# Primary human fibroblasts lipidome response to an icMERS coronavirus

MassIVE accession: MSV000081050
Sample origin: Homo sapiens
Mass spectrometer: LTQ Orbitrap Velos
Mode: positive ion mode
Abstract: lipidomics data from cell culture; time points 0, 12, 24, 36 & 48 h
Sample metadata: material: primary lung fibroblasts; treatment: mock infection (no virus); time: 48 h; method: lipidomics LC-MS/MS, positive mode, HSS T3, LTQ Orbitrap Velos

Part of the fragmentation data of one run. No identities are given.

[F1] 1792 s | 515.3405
228.2601   16 | 305.3672   11 | 321.2453   18 | 329.3100   25 | 351.2711   12 | 384.3840   16 | 393.1954   12 | 425.4189   11 | 441.2531   22 | 451.4156   16 | 455.3169   27 | 459.3667   82 | 470.4671   12 | 479.2009   13 | 496.5240   12 | 497.5180   100 | 498.4102   13 | 506.6829   20

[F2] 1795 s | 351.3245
95.1178   5 | 123.0663   7 | 125.0914   11 | 137.0994   8 | 151.1657   6 | 155.1379   5 | 161.1775   8 | 165.1767   12 | 179.1898   4 | 193.1239   4 | 197.1562   5 | 207.2173   11 | 259.3102   6 | 267.2692   5 | 271.0434   4 | 275.3386   4 | 315.3799   22 | 333.3086   100

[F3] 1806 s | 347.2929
123.1135   24 | 135.1373   19 | 151.0872   17 | 191.1828   12 | 193.1861   13 | 201.1880   15 | 203.1592   11 | 205.2018   20 | 217.1172   11 | 233.2578   16 | 261.3277   12 | 277.3396   13 | 285.3477   9 | 289.2772   10 | 305.1200   10 | 311.2969   11 | 317.1301   10 | 329.3610   100

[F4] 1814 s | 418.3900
95.0400   8 | 109.0496   3 | 111.0582   6 | 113.0098   28 | 125.1330   4 | 130.9543   100 | 134.9796   4 | 137.1243   5 | 153.1051   5 | 163.1199   5 | 297.3657   4 | 317.3728   6 | 345.3491   3 | 372.4146   7 | 373.4211   4 | 383.3134   5 | 400.4474   17 | 401.3880   21

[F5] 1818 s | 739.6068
216.0122   13 | 380.2621   16 | 399.2959   83 | 429.1768   23 | 431.3917   24 | 575.0760   16 | 585.4539   12 | 609.0859   15 | 619.6872   17 | 630.6571   13 | 641.6478   30 | 665.7540   100 | 679.1721   14 | 680.8326   21 | 681.5797   27 | 693.3312   16 | 719.1058   13 | 721.7164   60

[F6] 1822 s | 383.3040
108.9786   6 | 111.1187   5 | 127.1087   5 | 139.0353   5 | 155.1405   5 | 195.1270   4 | 228.2135   10 | 257.1213   6 | 281.2256   5 | 295.2586   10 | 309.2963   7 | 323.2467   23 | 327.2063   20 | 341.3898   33 | 347.3999   9 | 355.4331   32 | 365.3472   100 | 366.4450   10

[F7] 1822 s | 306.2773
106.1098   5 | 131.9671   5 | 147.0894   5 | 164.9194   7 | 186.0120   5 | 226.8857   13 | 294.8279   5 | 306.2766   100

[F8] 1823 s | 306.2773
110.9027   12 | 121.0534   10 | 125.0855   5 | 126.9346   14 | 140.9759   6 | 176.1512   8 | 187.1303   5 | 188.1693   7 | 194.1425   9 | 205.2141   45 | 221.1419   13 | 231.1447   13 | 246.8444   10 | 261.2943   19 | 264.3077   13 | 278.1109   10 | 288.2375   62 | 289.3374   100

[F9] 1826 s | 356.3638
194.9903   10 | 263.2308   9 | 267.9990   12 | 282.3154   53 | 285.0064   12 | 286.0090   24 | 287.0078   14 | 295.3006   25 | 296.3325   18 | 310.3094   22 | 315.2093   10 | 326.3395   19 | 338.3435   100

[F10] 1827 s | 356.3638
81.0551   3 | 111.0269   2 | 114.0181   2 | 128.0877   3 | 204.1583   3 | 210.0941   3 | 243.2373   3 | 268.2818   4 | 282.3397   3 | 285.3214   3 | 298.2968   2 | 300.3250   3 | 312.3533   3 | 314.3007   5 | 328.3896   3 | 338.4125   100 | 339.3257   29 | 342.1737   3

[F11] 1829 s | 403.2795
137.0187   23 | 329.2427   100 | 403.2805   14

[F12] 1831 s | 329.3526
94.8796   6 | 98.9839   100 | 146.9087   6 | 161.9543   6 | 174.9918   17 | 176.9894   11 | 183.0635   8 | 213.1431   6 | 226.8866   17 | 255.1196   16 | 268.2610   9 | 311.3146   16

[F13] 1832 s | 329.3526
138.0018   7 | 175.0778   13 | 177.1256   6 | 195.2096   7 | 209.2297   10 | 217.1407   6 | 241.2161   6 | 251.0452   39 | 253.0370   100 | 256.1966   14 | 268.2678   16 | 273.2529   23 | 284.3438   88 | 285.2642   8 | 293.1738   9 | 297.7603   8 | 311.3868   52 | 312.1997   30

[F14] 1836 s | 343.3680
81.0606   20 | 83.0941   10 | 95.1326   24 | 96.1077   17 | 97.1156   20 | 109.0722   16 | 123.0365   16 | 201.1371   12 | 215.2265   12 | 240.2568   37 | 243.2018   11 | 269.3301   71 | 286.3579   22 | 287.2714   100 | 293.3025   26 | 298.2576   59 | 311.2126   62 | 325.3794   63

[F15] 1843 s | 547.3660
217.1833   6 | 309.2979   6 | 397.4190   7 | 428.3735   5 | 458.4262   8 | 462.3216   7 | 471.4057   16 | 473.3359   10 | 487.4619   31 | 489.5496   10 | 491.4276   6 | 503.4326   8 | 504.6915   6 | 505.5720   6 | 525.1547   7 | 528.8055   16 | 529.5514   100 | 530.5316   35

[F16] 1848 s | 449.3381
123.1214   6 | 193.1134   4 | 331.3177   4 | 337.2200   8 | 364.3493   4 | 376.4007   9 | 389.3689   24 | 390.1355   6 | 393.3625   92 | 404.3278   8 | 407.2710   12 | 413.4614   13 | 430.4695   5 | 431.4495   100 | 432.4037   20 | 433.4206   5 | 438.3853   5 | 444.0939   5

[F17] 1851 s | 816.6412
97.1013   4 | 99.1164   3 | 111.1170   4 | 117.0908   12 | 125.1328   2 | 131.0704   4 | 133.0860   78 | 135.1011   2 | 175.0970   3 | 177.1122   29 | 184.0735   100 | 185.0777   8 | 221.1387   4 | 265.1649   2 | 341.3431   3 | 505.2384   3 | 506.2267   3 | 607.9435   2

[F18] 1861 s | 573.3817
369.4375   17 | 383.3853   15 | 399.4678   15 | 426.3551   32 | 429.4019   16 | 435.3607   13 | 457.4450   13 | 475.3675   20 | 489.2968   16 | 499.3241   26 | 510.5745   20 | 513.0586   44 | 515.4462   75 | 527.5992   14 | 528.6059   19 | 555.0325   42 | 555.7039   100 | 556.6103   22

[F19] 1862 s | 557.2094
183.1031   16 | 339.9373   16 | 538.3913   3 | 540.0602   100

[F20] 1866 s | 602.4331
243.1827   22 | 271.3292   18 | 296.1331   22 | 321.3588   27 | 334.3925   22 | 410.4210   18 | 499.5965   17 | 515.4837   60 | 517.2654   27 | 540.9322   17 | 546.4781   20 | 555.5331   32 | 557.4894   28 | 565.8489   26 | 583.7784   15 | 584.6013   100 | 585.4981   42 | 593.6421   26

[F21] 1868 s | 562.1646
128.9523   3 | 175.9071   2 | 270.2433   7 | 306.2778   3 | 361.2847   100 | 362.2886   21 | 378.2179   3 | 379.2998   4 | 403.2026   17 | 404.2064   33 | 405.2115   5 | 459.2669   10 | 460.2691   54 | 461.2721   9 | 516.3316   23 | 517.3352   5 | 562.1648   19

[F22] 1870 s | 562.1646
361.3336   27 | 362.3987   8 | 501.5315   3 | 502.6652   3 | 515.4707   13 | 516.4180   100 | 517.4120   80 | 543.6871   4 | 544.4961   3

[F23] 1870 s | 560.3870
403.2034   49 | 459.2660   100 | 515.3281   70

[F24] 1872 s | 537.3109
281.2126   18 | 282.0872   7 | 299.0899   6 | 339.2994   6 | 396.3848   4 | 415.4360   11 | 450.3876   3 | 477.4859   6 | 479.3667   15 | 487.7053   5 | 492.4608   13 | 501.6884   4 | 504.2337   24 | 505.3973   4 | 518.9523   18 | 519.9948   100 | 521.0765   3 | 528.5969   9

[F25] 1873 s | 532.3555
111.0138   10 | 227.2360   11 | 387.3141   9 | 420.2362   10 | 434.2513   12 | 447.2896   14 | 458.3488   10 | 469.4521   29 | 472.9279   31 | 473.5512   32 | 474.2990   20 | 475.3867   23 | 476.3289   57 | 487.3215   18 | 496.5111   12 | 514.3400   53 | 515.3110   100 | 523.4507   10

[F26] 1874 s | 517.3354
347.1402   4 | 348.1440   11 | 349.1465   12 | 403.2025   8 | 404.2064   56 | 405.2095   100 | 460.2691   13 | 461.2722   53 | 517.3333   9

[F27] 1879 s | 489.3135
95.0856   3 | 205.1599   3 | 205.9721   3 | 206.1634   4 | 206.9841   3 | 222.9768   55 | 224.9791   6 | 233.1533   5 | 234.1561   5 | 251.1626   4 | 252.1689   5 | 321.1250   27 | 369.1826   4 | 377.1878   100 | 433.2499   20 | 485.2079   3 | 487.2221   10 | 489.3150   2

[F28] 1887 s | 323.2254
83.1124   5 | 111.1291   6 | 113.0330   4 | 123.0560   6 | 125.1204   8 | 137.1328   13 | 139.1739   6 | 155.0762   5 | 211.1255   7 | 221.2532   4 | 225.2794   5 | 239.1645   7 | 259.2122   6 | 267.1841   17 | 277.2879   10 | 287.2982   7 | 305.3260   100 | 306.2557   5

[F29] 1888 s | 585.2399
300.8976   62 | 414.5004   9 | 421.3736   11 | 452.0086   15 | 465.3282   9 | 484.4143   9 | 486.4315   10 | 525.4502   15 | 527.4819   32 | 539.7583   19 | 540.4233   26 | 549.4855   19 | 557.7703   13 | 566.6143   19 | 567.5167   100 | 568.5870   44 | 576.4881   11 | 577.0931   10

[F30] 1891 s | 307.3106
81.1045   5 | 83.0723   5 | 135.1132   5 | 137.1377   5 | 149.0085   10 | 163.1836   8 | 173.2099   3 | 177.1353   4 | 179.0916   7 | 203.1654   8 | 205.1885   9 | 219.2558   9 | 223.1350   6 | 233.2384   19 | 247.1116   7 | 249.2844   5 | 263.2304   5 | 289.2634   100

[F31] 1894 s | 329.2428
125.1165   6 | 137.0668   5 | 161.1848   8 | 171.0782   5 | 174.9950   13 | 177.0659   13 | 181.0511   5 | 183.1248   6 | 193.2120   4 | 209.1860   11 | 219.2607   18 | 245.2230   4 | 251.0271   26 | 253.0000   61 | 265.1585   5 | 268.2881   9 | 269.2893   15 | 311.2014   100

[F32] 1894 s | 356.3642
90.0544   33 | 134.0931   13 | 186.9547   14 | 191.7999   15 | 284.2943   36 | 286.0094   33 | 295.2990   33 | 298.6806   15 | 300.3279   18 | 310.3464   18 | 324.3238   28 | 326.3410   27 | 338.3428   100

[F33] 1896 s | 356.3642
90.1129   4 | 109.9951   3 | 137.1004   2 | 153.1308   3 | 206.2278   2 | 212.2637   3 | 234.2146   4 | 243.2234   4 | 267.1204   2 | 268.2899   8 | 271.0755   3 | 279.2542   3 | 297.3028   6 | 308.2625   3 | 310.3546   5 | 314.2434   7 | 321.1909   3 | 338.4090   100

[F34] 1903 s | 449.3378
123.1316   5 | 165.0562   8 | 181.1150   7 | 209.1656   6 | 323.2897   7 | 333.4138   5 | 361.6927   6 | 369.2025   9 | 375.3120   7 | 391.4771   19 | 392.4263   5 | 393.2203   12 | 402.6964   5 | 403.4608   14 | 404.3467   15 | 408.0820   41 | 431.4485   100 | 432.4170   12

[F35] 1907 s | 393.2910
71.0662   13 | 109.0245   8 | 113.0489   31 | 114.0303   20 | 149.0034   77 | 149.9752   76 | 150.9452   53 | 166.9839   13 | 167.9860   22 | 169.0106   14 | 262.1859   14 | 263.1347   12 | 279.1542   21 | 280.1750   66 | 281.1447   100 | 335.3941   26 | 375.3850   40 | 376.3360   27

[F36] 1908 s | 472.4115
166.9962   7 | 223.1805   7 | 316.1716   6 | 329.3017   18 | 331.0622   6 | 345.2284   46 | 346.2183   100 | 387.3518   12 | 391.3696   6 | 409.4811   6 | 412.4436   24 | 414.3801   29 | 416.3169   6 | 417.3374   10 | 428.3905   6 | 431.4761   6 | 454.3614   38 | 455.4315   32

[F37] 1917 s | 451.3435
137.1078   4 | 183.0820   4 | 329.2818   8 | 337.2619   5 | 349.3600   4 | 363.2673   4 | 369.2781   6 | 376.3029   4 | 377.3436   4 | 391.3954   11 | 392.3794   15 | 393.3836   10 | 406.4372   6 | 410.3383   7 | 416.3011   3 | 419.4753   8 | 433.4310   100 | 434.3939   6

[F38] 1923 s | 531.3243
419.2331   12 | 475.2892   100 | 513.4484   3

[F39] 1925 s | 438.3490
380.3958   3 | 382.3036   3 | 383.2849   3 | 392.2750   24 | 393.2766   100 | 402.4090   2 | 410.4113   2 | 420.4382   24 | 421.3784   19

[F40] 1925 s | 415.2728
171.0053   15 | 172.0087   6 | 189.0159   28 | 190.0193   16 | 191.0215   3 | 301.1409   45 | 302.1444   100 | 303.1468   15 | 415.2721   58

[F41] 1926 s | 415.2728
117.0095   7 | 149.0620   7 | 170.9554   6 | 191.2458   8 | 229.1755   18 | 233.1446   11 | 299.3598   7 | 301.2491   37 | 302.2569   100 | 303.2251   15 | 330.3657   27 | 331.3436   24 | 357.4307   6 | 359.4415   16 | 369.6837   8 | 383.2637   9 | 396.6833   22 | 397.4229   34

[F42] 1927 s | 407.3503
97.0632   7 | 111.1262   9 | 123.0593   9 | 163.0986   5 | 164.9747   5 | 183.0341   10 | 277.1236   13 | 295.1240   93 | 307.2993   7 | 333.2260   5 | 347.2497   32 | 348.2291   8 | 349.4098   18 | 351.3438   7 | 364.3175   5 | 371.4226   6 | 389.3497   100 | 390.2395   8

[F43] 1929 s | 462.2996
120.9818   7 | 137.0009   32 | 138.9927   13 | 148.9883   3 | 162.0088   85 | 163.0039   26 | 178.0274   100 | 179.0353   52 | 179.9957   2

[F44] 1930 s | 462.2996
120.9560   4 | 121.9608   3 | 137.0177   20 | 161.9610   40 | 162.9891   4 | 177.9868   100 | 178.9849   14 | 319.2656   3 | 406.4056   3 | 417.3638   2 | 444.6900   15 | 445.4004   17

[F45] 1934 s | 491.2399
97.1010   3 | 109.1010   2 | 207.9754   3 | 208.9842   6 | 222.9759   3 | 223.9783   17 | 224.9790   100 | 487.2076   8 | 488.2245   4 | 489.2243   35 | 491.2397   65

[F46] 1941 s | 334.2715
123.1515   10 | 124.0667   9 | 137.0607   5 | 151.1501   29 | 177.1669   19 | 192.1949   5 | 210.2264   13 | 215.2552   8 | 218.1371   6 | 231.2845   11 | 256.1413   6 | 270.9330   20 | 276.2840   57 | 290.2147   14 | 290.8459   12 | 292.2744   17 | 298.7242   14 | 316.2986   100

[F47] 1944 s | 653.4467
253.1506   39 | 255.0610   27 | 327.2272   17 | 333.3105   29 | 336.3817   18 | 347.1761   27 | 369.2405   100 | 370.2810   37 | 387.2607   19 | 577.8897   19 | 591.2130   33 | 593.6387   50 | 595.5832   57 | 600.3969   17 | 611.4595   18 | 635.2955   87 | 635.9153   30 | 636.5626   68

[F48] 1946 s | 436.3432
98.9843   6 | 123.1162   6 | 124.9995   9 | 149.0234   100 | 167.0347   12 | 184.0742   10 | 205.0683   5 | 209.7977   5 | 292.0164   4 | 349.1919   5 | 392.2413   7

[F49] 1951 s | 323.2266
83.1029   27 | 99.1095   29 | 109.1248   95 | 113.1151   23 | 123.1263   75 | 137.1285   33 | 151.1847   26 | 155.1441   91 | 165.2036   35 | 169.2199   35 | 191.1286   39 | 225.2127   94 | 239.2734   100 | 253.1913   36 | 263.2546   25 | 267.3166   53 | 288.1732   26 | 306.2744   56

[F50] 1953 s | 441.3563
283.2514   2 | 297.2031   2 | 299.2674   7 | 315.2429   3 | 329.3067   3 | 339.3179   7 | 355.3576   6 | 356.3436   5 | 357.3775   3 | 367.2697   7 | 381.3055   9 | 383.3782   3 | 385.2491   100 | 395.4121   7 | 396.3573   5 | 423.3684   13 | 424.4567   14

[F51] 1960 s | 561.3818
275.9789   6 | 304.2178   8 | 311.1754   7 | 327.2554   7 | 439.3818   13 | 444.4115   6 | 447.4577   11 | 456.2903   6 | 499.3724   8 | 501.4644   19 | 503.4689   38 | 504.3608   14 | 505.4136   12 | 516.4514   19 | 525.6393   21 | 526.4366   13 | 543.4395   100 | 544.4567   10

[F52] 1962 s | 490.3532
151.0880   5 | 329.2272   19 | 347.1420   3 | 391.7086   2 | 405.3532   6 | 406.2294   3 | 430.3886   2 | 432.1978   5 | 445.3816   5 | 446.2238   2 | 449.3009   2 | 455.2155   31 | 460.5389   3 | 464.0088   2 | 468.7458   5 | 471.8576   6 | 472.7688   36 | 473.4078   100

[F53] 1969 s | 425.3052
211.1791   3 | 219.2018   4 | 233.1618   3 | 259.1706   3 | 267.2667   7 | 271.1671   4 | 313.2335   7 | 323.0473   7 | 341.2892   30 | 351.3777   3 | 365.3683   4 | 367.3815   3 | 369.2540   100 | 370.2267   5 | 380.7572   4 | 397.4754   5 | 407.4379   39 | 408.3861   14

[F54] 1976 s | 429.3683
298.3542   32 | 303.1898   25 | 310.3572   13 | 311.3379   14 | 319.0534   40 | 325.3636   12 | 341.0389   80 | 359.0664   31 | 369.2844   31 | 370.2460   12 | 371.1713   40 | 373.3894   44 | 383.2999   13 | 385.3491   16 | 402.1849   16 | 411.5031   100 | 412.3755   26 | 413.4929   17

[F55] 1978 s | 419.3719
102.0819   27 | 106.0067   21 | 123.1169   45 | 128.1520   26 | 131.0702   100 | 149.0809   39 | 167.0905   55 | 247.7176   28 | 335.3284   27 | 345.9226   28 | 363.2495   46 | 374.2252   27 | 385.7488   26 | 407.4421   29

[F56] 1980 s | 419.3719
109.0193   10 | 111.1274   7 | 127.0417   12 | 130.9964   12 | 133.0245   10 | 149.0649   39 | 167.0150   28 | 275.1334   12 | 293.3313   15 | 307.6939   5 | 345.3495   9 | 359.3492   7 | 363.4416   20 | 373.3933   6 | 383.3956   18 | 401.4138   100 | 402.4717   10 | 410.9254   5

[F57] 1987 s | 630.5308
184.1385   4 | 363.1099   6 | 364.4135   4 | 427.0520   3 | 475.4668   6 | 515.1975   3 | 518.5414   100 | 519.5651   19 | 531.5231   2 | 544.9532   3 | 562.5209   3 | 570.4220   7 | 585.4971   3 | 595.6019   8 | 612.6886   14 | 613.5452   22 | 614.5909   3 | 621.9526   9

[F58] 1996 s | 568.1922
169.1793   6 | 256.9712   5 | 309.2868   8 | 371.1787   22 | 436.3968   9 | 494.5951   7 | 505.5870   8 | 507.5380   19 | 508.6527   15 | 510.5099   7 | 511.5092   7 | 519.1913   100 | 525.4845   6 | 532.4338   6 | 538.5637   6 | 549.7769   17 | 550.6105   23 | 551.6415   44

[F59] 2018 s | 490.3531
124.9489   2 | 151.1527   6 | 219.1392   3 | 329.3019   15 | 347.7117   2 | 404.3815   3 | 405.2820   2 | 427.2369   7 | 429.3289   2 | 430.5031   3 | 431.6804   4 | 434.4337   3 | 447.8491   2 | 455.4561   14 | 472.5576   29 | 473.3868   100 | 480.8766   3 | 481.8720   4

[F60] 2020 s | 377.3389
95.0850   2 | 107.0855   1 | 109.1018   2 | 121.1011   2 | 123.1170   2 | 137.1320   2 | 149.1332   2 | 157.1904   1 | 161.8539   1 | 181.8792   1 | 195.8072   1 | 220.8433   1 | 359.2673   1 | 377.3387   100

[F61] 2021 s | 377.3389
123.0703   5 | 137.1210   6 | 149.1683   6 | 161.1903   5 | 177.2015   10 | 195.2524   8 | 209.2434   9 | 251.2864   10 | 261.2518   6 | 271.2462   6 | 279.3035   12 | 293.2336   10 | 317.2581   9 | 335.2008   6 | 341.3557   14 | 345.2949   5 | 359.4387   100 | 360.4283   11

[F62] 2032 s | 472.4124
209.2492   8 | 295.2385   8 | 312.2017   7 | 330.3882   8 | 346.2372   11 | 398.3046   8 | 399.2903   8 | 412.4266   13 | 413.1071   8 | 415.7018   17 | 416.4444   10 | 417.3161   54 | 427.4982   16 | 429.3867   9 | 436.4533   9 | 440.3735   10 | 454.4562   69 | 455.3138   100

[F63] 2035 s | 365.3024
94.8966   6 | 97.1251   5 | 123.1542   8 | 137.0475   12 | 139.1121   5 | 149.0713   5 | 161.1324   4 | 165.1491   13 | 179.0134   9 | 193.2083   4 | 197.2243   5 | 281.3521   4 | 289.3015   9 | 305.3026   12 | 307.3838   11 | 329.3725   11 | 338.9291   5 | 347.3959   100

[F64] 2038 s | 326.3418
94.9971   7 | 109.0860   9 | 127.0330   6 | 133.0813   14 | 175.0048   7 | 177.2229   10 | 187.1401   4 | 206.9127   5 | 211.1400   4 | 220.9738   7 | 231.0709   6 | 251.0753   100 | 258.2482   12 | 267.2334   16 | 293.2204   7 | 309.3852   52 | 310.3045   10 | 318.8195   7

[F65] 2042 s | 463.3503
149.1833   2 | 193.1317   3 | 195.2459   6 | 207.1625   2 | 302.7303   3 | 305.3075   4 | 337.3210   4 | 375.4166   4 | 376.4031   10 | 377.3039   5 | 393.4554   2 | 401.4803   3 | 403.4243   18 | 405.4291   5 | 407.4261   2 | 427.4493   11 | 445.4639   100 | 446.2603   39

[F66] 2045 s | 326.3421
69.0515   49 | 70.0798   36 | 74.0912   10 | 88.0093   6 | 123.0209   6 | 247.1797   7 | 251.0446   18 | 252.2136   7 | 256.2499   32 | 257.2745   43 | 258.2403   100 | 267.1319   6 | 283.3112   5 | 284.2136   11 | 290.3363   6 | 308.3047   43 | 309.3287   5 | 318.1417   9

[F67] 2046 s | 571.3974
311.2739   17 | 339.3990   16 | 385.6702   12 | 387.3289   13 | 447.3665   30 | 450.4654   20 | 453.3721   18 | 495.9446   16 | 497.5071   18 | 511.3180   23 | 512.3848   18 | 513.5112   47 | 514.3682   13 | 515.4108   28 | 552.4046   15 | 553.6166   100 | 554.4614   41 | 563.2046   30

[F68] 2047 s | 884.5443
330.7611   16 | 448.6851   19 | 601.5106   28 | 604.8782   24 | 607.6183   19 | 623.6510   17 | 751.6729   16 | 760.7682   15 | 768.3234   17 | 797.8120   61 | 799.6233   100 | 807.8036   25 | 821.4637   16 | 824.6707   16 | 826.7189   21 | 835.5252   15 | 841.5134   20 | 866.7988   46

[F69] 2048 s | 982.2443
340.0764   12 | 580.1498   4 | 608.2928   100 | 613.4459   3 | 626.3564   49 | 730.3819   4 | 804.7012   4 | 816.4018   2 | 897.4243   7 | 910.7756   2 | 965.3569   9

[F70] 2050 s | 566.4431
183.9678   3 | 270.1193   5 | 323.1739   3 | 338.3363   4 | 351.3746   3 | 369.3564   100 | 422.3503   3 | 471.4344   3 | 503.5779   6 | 506.5154   10 | 513.9263   9 | 522.3249   3 | 530.4972   7 | 531.5477   5 | 534.5614   5 | 547.6644   5 | 548.5206   26 | 549.5059   22

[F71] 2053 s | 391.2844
71.0636   10 | 113.0580   22 | 148.9816   100 | 166.9706   21 | 261.0293   14 | 279.1571   85 | 373.4209   5

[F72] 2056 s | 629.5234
363.2737   2 | 431.3368   18 | 461.3342   3 | 475.3998   7 | 487.3992   2 | 500.4071   1 | 517.3975   34 | 543.4614   7 | 557.4774   1 | 614.4985   1 | 629.5228   100

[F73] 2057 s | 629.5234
364.3432   4 | 431.3636   26 | 461.4112   6 | 475.4379   7 | 487.4657   8 | 517.4352   100 | 518.3272   3 | 543.4764   15 | 571.4936   2 | 599.6235   3

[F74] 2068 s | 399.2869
129.1373   5 | 163.1825   3 | 199.1327   14 | 247.2663   6 | 255.2412   20 | 256.9674   3 | 259.2526   4 | 273.2927   10 | 285.1458   3 | 296.3466   13 | 299.2138   100 | 315.3907   4 | 341.2807   6 | 355.4172   9 | 363.4149   4 | 381.3974   70 | 382.3954   7 | 385.3893   3
